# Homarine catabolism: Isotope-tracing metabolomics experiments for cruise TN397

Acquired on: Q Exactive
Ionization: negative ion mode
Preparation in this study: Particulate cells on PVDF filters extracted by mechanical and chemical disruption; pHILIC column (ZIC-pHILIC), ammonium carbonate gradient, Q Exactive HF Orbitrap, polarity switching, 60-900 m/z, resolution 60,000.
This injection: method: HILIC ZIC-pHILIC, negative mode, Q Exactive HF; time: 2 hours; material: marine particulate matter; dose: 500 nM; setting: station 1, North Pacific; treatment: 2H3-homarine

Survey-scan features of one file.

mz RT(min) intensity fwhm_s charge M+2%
65.0133 14.74 2.4e6 21 - -
66.0085 14.74 1.4e6 3 - -
96.9086 14.79 3.2e6 5 - -
61.9871 14.79 1.9e6 32 - -
96.9416 14.79 1.4e6 9 - -
61.0007 14.79 1.0e6 43 - -
216.8966 14.79 7.7e5 30 - -
76.9869 14.79 7.5e5 10 - -
88.0029 14.79 5.8e5 6 - -
145.0510 14.82 1.3e6 6 - -
157.0511 14.82 6.4e5 19 - -
159.0668 14.82 5.8e5 18 - -
62.9961 14.83 6.4e6 5 - -
61.0167 14.83 1.3e6 12 - -
96.9685 14.87 4.0e6 63 - -
91.0290 14.90 1.9e6 65 - -
93.0083 14.90 7.1e5 21 - -
61.0011 14.91 7.7e5 10 - -
61.9952 14.95 9.5e6 313 - -
97.0102 14.96 6.3e5 5 - -
107.0352 14.98 3.8e6 14 - -
83.0239 14.98 3.2e6 9 - -
109.0396 14.98 2.7e6 57 - -
132.0557 14.98 1.7e6 14 - -
61.0165 14.98 1.3e6 6 - -
82.0399 14.98 9.3e5 32 - -
81.0446 14.98 9.0e5 79 - -
82.0286 14.98 8.3e5 14 - -
148.0507 14.98 8.2e5 19 - -
163.0617 14.98 6.1e5 10 - -
62.9961 15.01 6.7e6 607 - -
136.9391 15.01 9.9e5 38 - -
94.9795 15.12 2.5e6 329 - -
88.9869 15.12 1.1e6 6 - -
83.0239 15.15 2.7e6 46 - -
134.0350 15.15 6.3e5 39 - -
61.0167 15.20 9.1e5 5 - -
88.9869 15.22 1.9e6 11 - -
98.9548 15.27 9.6e5 4 - -
90.9702 15.33 1.1e6 14 - -
98.9548 15.33 9.8e5 11 - -
61.0175 15.36 5.6e5 6 - -
132.0557 15.38 1.4e6 23 - -
92.0243 15.38 1.1e6 46 - -
122.0349 15.38 6.5e5 21 - -
105.0447 15.38 6.3e5 7 - -
80.9640 15.39 7.8e5 13 - -
81.0446 15.44 6.6e5 24 - -
82.0287 15.48 6.4e5 24 1 -
61.9871 15.56 1.8e6 7 - -
98.9657 15.59 1.1e6 8 - -
136.0507 15.64 6.8e5 16 1 -
105.0447 15.71 6.9e5 24 - -
98.9657 15.72 1.0e6 11 - -
61.9871 15.77 1.6e6 15 - -
80.9640 15.77 7.8e5 21 - -
132.0557 15.85 1.2e6 9 - -
96.9589 15.86 2.6e7 4 - -
98.9548 15.86 1.2e6 4 - -
80.9640 15.94 6.9e5 3 - -
83.0239 15.99 2.4e6 9 - -
109.0396 15.99 2.2e6 9 1 -
68.0130 15.99 7.5e5 11 - -
82.0287 15.99 7.2e5 8 - -
98.9657 15.99 7.1e5 7 - -
82.0399 15.99 6.2e5 10 - -
106.0400 16.01 8.2e6 8 1 -
107.0352 16.01 2.3e6 8 - -
132.0557 16.01 1.2e6 8 - -
65.0133 16.01 1.1e6 9 - -
92.0243 16.01 9.3e5 8 1 17
145.0511 16.01 8.4e5 9 1 -
136.0507 16.01 6.7e5 8 1 -
120.0557 16.01 6.2e5 9 - -
131.0354 16.01 5.9e5 9 - -
148.0508 16.01 5.8e5 9 - -
105.0447 16.01 5.8e5 8 - -
80.9640 16.02 6.7e5 8 - -
61.9871 16.06 1.4e6 11 - -
98.9657 16.06 8.1e5 4 - -
132.0557 16.14 9.8e5 7 - -
98.9657 16.14 6.9e5 7 - -
145.0511 16.14 6.6e5 7 - -
61.0166 16.15 6.4e5 5 - -
80.9640 16.22 6.5e5 34 - -
98.9657 16.23 6.6e5 4 - -
96.9590 16.38 2.8e7 6 - -
61.9871 16.38 1.4e6 8 - -
98.9548 16.38 1.3e6 6 - -
98.9657 16.39 7.3e5 6 - -
194.9269 16.41 1.7e6 5 - -
107.0352 16.41 1.6e6 10 - -
134.8937 16.41 5.7e5 8 - -
91.0290 16.46 7.2e5 15 - -
98.9657 16.46 6.6e5 13 - -
61.0166 16.50 7.9e5 7 - -
116.9275 16.84 8.5e5 78 - -
61.9871 16.89 1.2e6 9 - -
80.9640 16.92 6.8e5 14 - -
61.9871 16.97 1.3e6 12 - -
98.9657 16.97 7.9e5 61 - -
61.0167 16.97 7.0e5 7 - -
80.9640 17.02 6.7e5 16 - -
61.0166 17.25 6.8e5 4 - -
80.9640 17.39 7.0e5 9 - -
116.9275 17.44 1.2e6 15 - -
80.9640 17.47 6.0e5 6 - -
106.0400 17.55 1.1e6 8 - -
61.9871 17.58 1.2e6 12 - -
80.9640 17.69 5.9e5 11 - -
96.9590 17.86 8.1e6 4 - -
106.0399 17.86 1.8e6 6 - -
61.9871 17.86 1.5e6 8 - -
107.0352 17.86 1.2e6 4 - -
109.0396 17.86 7.9e5 5 - -
61.0171 17.97 6.5e5 7 - -
61.0165 17.99 6.4e5 8 - -
106.0399 18.07 1.5e6 4 - -
61.9871 18.08 1.1e6 16 - -
98.9657 18.08 6.9e5 8 - -
96.9590 18.18 7.7e6 3 - -
107.0352 18.18 6.4e5 4 - -
212.0747 18.33 3.0e7 423 1 4
156.0116 18.33 8.5e6 828 1 4
83.0239 18.33 1.1e6 12 - -
107.0352 18.33 7.2e5 4 - -
61.9871 18.35 1.4e6 4 - -
80.9640 18.35 1.0e6 17 - -
106.0399 18.43 3.8e6 5 - -
107.0352 18.43 1.2e6 6 - -
109.0396 18.43 8.7e5 12 - -
91.0290 18.43 7.5e5 7 - -
132.0557 18.43 6.3e5 9 1 -
61.9871 18.44 1.3e6 6 - -
80.9640 18.48 8.6e5 22 - -
61.9871 18.52 1.3e6 6 - -
61.0165 18.52 7.6e5 6 - -
98.9657 18.54 6.6e5 5 - -
61.9871 18.60 1.2e6 6 - -
98.9657 18.65 6.9e5 30 - -
106.0400 18.70 1.5e6 5 - -
61.9871 18.70 1.2e6 12 - -
61.0171 18.70 7.1e5 7 - -
61.0165 18.76 6.1e5 7 - -
106.0400 18.81 2.5e6 5 - -
118.9411 18.81 7.4e5 12 - -
107.0352 18.81 7.0e5 5 - -
109.0396 18.81 6.8e5 6 - -
238.8916 18.82 1.3e6 12 - -
80.9640 18.87 5.7e5 7 - -
61.0172 18.88 6.0e5 11 - -
61.9871 18.91 1.1e6 7 - -
61.0165 19.07 7.3e5 11 - -
61.9871 19.10 1.1e6 10 - -
80.9640 19.16 7.4e5 17 - -
98.9656 19.16 5.7e5 9 - -
96.9589 19.24 1.3e7 3 - -
61.9871 19.26 1.4e6 10 - -
107.0352 19.26 1.4e6 4 - -
80.9640 19.26 6.1e5 18 - -
106.0399 19.38 5.2e6 4 1 -
83.0239 19.38 2.2e6 4 - -
109.0396 19.38 1.6e6 4 - -
107.0352 19.38 1.4e6 4 - -
91.0290 19.38 9.7e5 4 - -
68.0129 19.38 9.4e5 4 - -
65.0133 19.38 9.1e5 4 - -
132.0557 19.38 8.0e5 4 - -
92.0242 19.38 7.2e5 4 - -
122.0349 19.38 5.7e5 4 - -
61.0167 19.45 7.1e5 4 - -
80.9640 19.62 7.3e5 10 - -
61.9871 19.68 1.1e6 13 - -
80.9640 19.70 6.8e5 20 - -
106.0399 19.79 1.8e6 8 - -
61.0174 19.82 6.0e5 9 - -
61.9871 19.84 1.1e6 8 - -
106.0400 19.95 1.9e6 3 - -
61.0166 20.04 7.5e5 14 - -
61.9871 20.07 1.1e6 16 - -
91.0290 20.25 1.1e6 4 - -
61.0166 20.29 9.8e5 11 - -
80.9640 20.29 6.3e5 21 - -
61.9871 20.31 1.1e6 7 - -
132.0557 20.31 7.4e5 12 - -
106.0399 20.37 5.4e6 12 - -
107.0352 20.37 1.6e6 12 - -
91.0290 20.37 9.9e5 9 - -
83.0239 20.39 2.0e6 6 - -
109.0396 20.39 1.7e6 12 - -
65.0133 20.39 1.0e6 5 - -
92.0243 20.39 6.8e5 12 - -
68.0129 20.39 6.5e5 5 - -
145.0511 20.39 5.7e5 12 - -
61.0165 20.53 6.7e5 9 - -
80.9640 20.53 6.0e5 7 - -
61.9871 20.62 9.3e5 7 - -
61.9871 20.69 8.7e5 11 - -
61.0165 21.03 6.8e5 4 - -
80.9640 21.05 7.0e5 37 - -
61.0173 21.10 6.4e5 4 - -
61.0166 21.19 7.8e5 8 - -
61.9871 21.24 8.4e5 17 - -
83.0239 21.25 8.3e5 31 - -
61.0166 21.36 6.2e5 5 - -
80.9640 21.39 5.8e5 18 - -
61.9871 21.63 8.1e5 11 - -
61.9871 21.72 7.8e5 4 - -
61.9871 21.79 7.7e5 4 - -
80.9640 21.80 5.8e5 24 - -
80.9640 22.12 5.6e5 6 - -
61.0166 22.24 7.3e5 6 - -
80.9640 22.31 5.8e5 13 - -
61.9871 22.43 8.7e5 46 - -
61.0166 22.53 5.7e5 14 - -
61.9871 22.64 7.9e5 7 - -
61.0166 22.75 7.8e5 8 - -
61.9871 22.82 7.7e5 7 - -
109.0396 22.84 8.1e5 25 - -
96.9686 22.87 5.7e5 128 - -
61.9871 23.00 7.0e5 8 - -
74.9926 23.22 2.4e6 276 - -
61.9871 23.22 6.8e5 17 - -
61.0166 23.23 8.4e5 5 - -
132.9833 23.29 6.0e5 182 - -
122.0349 23.40 6.8e5 10 - -
61.0166 23.42 7.6e5 8 - -
82.0286 23.43 7.3e5 13 - -
98.0236 23.43 6.9e5 15 - -
80.9640 23.43 6.3e5 16 - -
132.9833 23.45 6.0e5 19 - -
82.0286 23.53 8.1e5 12 - -
107.0239 23.53 6.7e5 9 - -
94.9795 23.57 1.2e6 24 - -
82.0286 23.68 9.9e5 5 - -
99.0189 23.68 7.1e5 21 - -
61.9871 23.73 8.5e5 16 - -
94.9795 23.75 1.1e6 8 - -
80.9640 23.75 8.9e5 19 - -
61.0166 23.76 8.3e5 9 - -
107.0352 23.78 1.1e6 24 - -
125.0346 23.78 7.8e5 27 - -
99.0188 23.78 7.1e5 7 - -
97.0396 23.78 6.5e5 24 - -
132.0557 23.79 9.2e5 60 - -
111.0189 23.84 6.8e5 17 - -
65.0133 23.85 1.4e6 25 - -
95.0239 23.85 1.2e6 28 - -
86.0236 23.85 1.0e6 29 - -
134.0350 23.85 8.8e5 33 - -
107.0354 23.89 9.6e5 5 - -
94.9795 23.89 9.3e5 28 - -
96.0079 23.89 6.7e5 24 - -
61.9871 23.90 9.1e5 19 - -
90.9702 23.92 3.3e6 276 - -
61.0174 23.93 6.3e5 5 - -
65.0133 23.97 1.5e6 7 - -
86.0236 23.97 1.3e6 6 - -
111.0189 23.97 8.3e5 8 - -
95.0239 23.98 1.3e6 6 - -
82.0286 23.98 1.1e6 16 - -
80.9640 23.98 1.0e6 18 - -
99.0188 23.98 1.0e6 10 - -
74.0235 23.98 9.8e5 27 - -
96.0079 23.98 7.6e5 7 - -
105.0447 23.98 6.2e5 19 - -
93.0083 23.98 5.8e5 24 - -
93.0082 24.05 6.4e5 4 - -
76.9868 24.06 1.9e6 15 - -
95.0239 24.06 1.3e6 5 - -
99.0188 24.06 1.1e6 5 - -
113.0345 24.06 7.9e5 22 - -
82.0286 24.14 1.2e6 11 - -
108.0192 24.14 9.1e5 21 - -
113.0345 24.14 8.7e5 7 - -
96.0079 24.14 8.3e5 8 - -
61.0165 24.14 7.6e5 5 - -
125.0346 24.15 1.1e6 24 - -
80.9640 24.15 1.1e6 7 - -
121.0397 24.15 7.3e5 29 - -
93.0083 24.15 6.5e5 6 - -
61.0174 24.17 6.9e5 5 - -
61.9871 24.18 9.4e5 23 - -
86.0236 24.20 1.4e6 14 - -
65.0133 24.30 1.5e6 20 - -
97.0396 24.33 1.1e6 33 - -
68.0130 24.34 5.1e6 76 - -
95.0239 24.34 1.6e6 17 - -
82.0287 24.34 1.4e6 16 - -
113.0346 24.34 1.0e6 15 - -
96.0080 24.34 9.7e5 10 - -
93.0083 24.36 7.0e5 12 - -
109.0396 24.39 5.2e6 83 - -
76.9868 24.39 2.3e6 27 - -
91.0290 24.39 2.3e6 91 - -
86.0236 24.39 1.7e6 45 - -
74.0235 24.39 1.4e6 27 - -
65.9973 24.39 1.2e6 69 - -
73.0157 24.39 1.2e6 32 - -
97.0396 24.39 1.0e6 5 - -
76.0028 24.39 6.5e5 40 - -
83.0239 24.40 6.9e6 80 - -
65.0133 24.40 1.9e6 16 - -
92.0243 24.40 1.8e6 81 - -
99.0189 24.40 1.3e6 25 - -
80.9640 24.40 1.2e6 27 - -
75.0076 24.40 1.2e6 62 - -
66.0085 24.40 1.0e6 57 - -
105.0447 24.40 6.4e5 24 - -
82.0287 24.51 1.4e6 31 - -
99.0188 24.51 1.2e6 5 - -
134.0350 24.51 1.1e6 62 - -
96.0080 24.51 9.6e5 20 - -
132.0557 24.51 9.0e5 16 - -
106.0399 24.53 5.1e6 101 - -
111.0189 24.53 1.2e6 35 - -
94.9795 24.53 8.0e5 39 - -
99.0188 24.61 1.3e6 5 - -
121.0397 24.64 8.7e5 36 - -
73.0157 24.65 1.0e6 9 - -
99.0188 24.67 1.2e6 5 - -
114.0186 24.67 6.6e5 65 - -
132.0557 24.68 7.8e5 9 - -
74.0235 24.73 1.2e6 14 - -
99.0189 24.74 1.3e6 16 1 -
98.0236 24.76 2.4e6 70 - -
107.0240 24.76 1.6e6 79 - -
95.0239 24.76 1.6e6 36 - -
125.0346 24.76 1.3e6 44 - -
75.0076 24.76 1.3e6 18 - -
96.0079 24.76 1.1e6 6 - -
69.0082 24.76 1.1e6 70 - -
124.0506 24.76 6.5e5 82 - -
72.0079 24.76 5.8e5 70 - -
122.0349 24.78 2.0e6 81 - -
108.0192 24.78 1.1e6 40 - -
110.0349 24.78 7.8e5 26 - -
81.0446 24.78 6.6e5 93 - -
76.0028 24.81 6.0e5 17 - -
61.0174 24.82 7.4e5 4 - -
93.0083 24.84 5.8e5 4 - -
96.0079 24.85 9.9e5 5 - -
107.0355 24.85 9.8e5 4 - -
114.0186 24.85 6.5e5 9 - -
111.0189 24.87 1.2e6 24 - -
137.0347 24.87 8.0e5 77 - -
65.0133 24.89 1.9e6 23 - -
113.0345 24.89 1.1e6 32 - -
97.0396 24.89 1.0e6 23 1 5
96.0079 24.92 9.8e5 4 - -
74.0235 24.93 1.4e6 6 - -
80.9640 24.93 1.2e6 15 - -
72.9919 24.93 7.9e5 51 - -
85.0032 24.95 6.3e5 67 - -
